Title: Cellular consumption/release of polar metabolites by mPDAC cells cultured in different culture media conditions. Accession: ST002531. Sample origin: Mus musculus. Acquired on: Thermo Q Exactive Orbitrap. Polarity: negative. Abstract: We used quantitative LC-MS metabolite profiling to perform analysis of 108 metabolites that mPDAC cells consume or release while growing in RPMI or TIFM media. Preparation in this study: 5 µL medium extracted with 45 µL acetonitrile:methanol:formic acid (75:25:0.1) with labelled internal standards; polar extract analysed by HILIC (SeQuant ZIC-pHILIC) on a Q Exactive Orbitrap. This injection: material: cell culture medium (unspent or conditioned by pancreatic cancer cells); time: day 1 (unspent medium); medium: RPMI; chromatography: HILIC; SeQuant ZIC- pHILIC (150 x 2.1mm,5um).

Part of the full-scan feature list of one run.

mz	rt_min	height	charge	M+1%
201.115	7.25	7.4e4	-	-
196.024	7.25	5.6e4	-	-
361.970	7.25	3.1e4	-	-
86.000	7.25	2.9e4	-	-
164.985	7.25	2.8e4	-	-
137.025	7.25	2.4e4	-	-
335.030	7.25	2.3e4	-	-
115.004	7.25	2.1e4	-	-
224.281	7.25	2.0e4	-	-
159.603	7.25	2.0e4	-	-
188.457	7.25	1.9e4	-	-
138.371	7.25	1.9e4	-	-
128.692	7.25	1.8e4	-	-
297.000	7.27	1.1e5	-	-
224.025	7.27	7.7e4	-	-
365.138	7.27	5.1e4	-	-
128.018	7.27	4.2e4	-	-
133.061	7.27	4.1e4	-	-
424.016	7.27	3.8e4	-	-
553.822	7.27	3.0e4	-	-
381.977	7.27	2.5e4	-	-
115.922	7.27	2.0e4	-	-
469.731	7.27	1.9e4	-	-
119.313	7.27	1.9e4	-	-
133.925	7.27	1.9e4	-	-
143.917	7.29	6.5e4	-	-
196.912	7.29	3.6e4	-	-
452.093	7.29	2.4e4	-	-
127.898	7.29	2.2e4	-	-
91.001	7.31	5.7e4	-	-
242.963	7.31	2.7e4	-	-
137.992	7.31	2.7e4	-	-
353.091	7.35	1.8e5	-	-
91.007	7.35	5.2e4	-	-
128.981	7.35	3.5e4	-	-
385.997	7.35	3.0e4	-	-
118.967	7.35	2.8e4	-	-
122.976	7.35	2.7e4	-	-
121.005	7.35	2.7e4	-	-
80.975	7.35	2.6e4	-	-
256.929	7.35	2.3e4	-	-
268.948	7.35	2.1e4	-	-
88.153	7.35	1.8e4	-	-
84.991	7.37	1.6e5	-	-
88.005	7.37	1.2e5	-	-
194.097	7.37	6.5e4	-	-
190.957	7.37	5.8e4	-	-
187.074	7.37	5.5e4	-	-
79.031	7.37	5.3e4	-	-
150.964	7.37	3.2e4	-	-
191.058	7.37	2.3e4	-	-
202.670	7.37	2.2e4	-	-
248.080	7.37	2.2e4	-	-
256.088	7.39	5.9e4	-	-
228.971	7.39	5.9e4	-	-
163.083	7.39	5.1e4	-	-
278.932	7.39	4.9e4	-	-
141.987	7.39	4.5e4	-	-
137.942	7.39	3.1e4	-	-
244.961	7.39	2.9e4	-	-
152.979	7.39	2.7e4	-	-
428.841	7.39	2.3e4	-	-
404.889	7.39	2.2e4	-	-
107.017	7.39	2.1e4	-	-
146.047	7.41	1.0e5	-	-
112.986	7.41	1.0e5	-	-
151.064	7.41	6.1e4	-	-
219.965	7.41	4.2e4	-	-
326.911	7.41	3.3e4	-	-
142.984	7.41	3.2e4	-	-
119.036	7.41	2.0e4	-	-
296.943	7.41	1.9e4	-	-
348.893	7.41	1.8e4	-	-
149.048	7.43	2.1e5	-	-
144.031	7.43	1.1e5	-	-
136.041	7.43	7.6e4	-	-
323.015	7.43	6.1e4	-	-
270.891	7.43	3.4e4	-	-
220.962	7.43	3.4e4	-	-
108.007	7.43	3.0e4	-	-
200.954	7.43	2.4e4	-	-
126.020	7.43	2.3e4	-	-
342.122	7.43	2.3e4	-	-
320.014	7.43	2.1e4	-	-
177.042	7.43	1.7e4	-	-
76.971	7.45	1.3e5	-	-
131.037	7.45	5.7e4	-	-
317.998	7.45	3.9e4	-	-
159.060	7.45	3.7e4	-	-
140.920	7.45	2.6e4	-	-
114.020	7.45	2.5e4	-	-
313.933	7.47	1.4e5	-	-
254.884	7.47	1.3e5	-	-
350.863	7.47	1.1e5	1	35
137.037	7.47	7.2e4	-	-
176.004	7.47	7.2e4	-	-
236.955	7.47	7.0e4	-	-
123.990	7.47	4.8e4	-	-
332.862	7.47	3.0e4	-	-
181.020	7.47	2.0e4	-	-
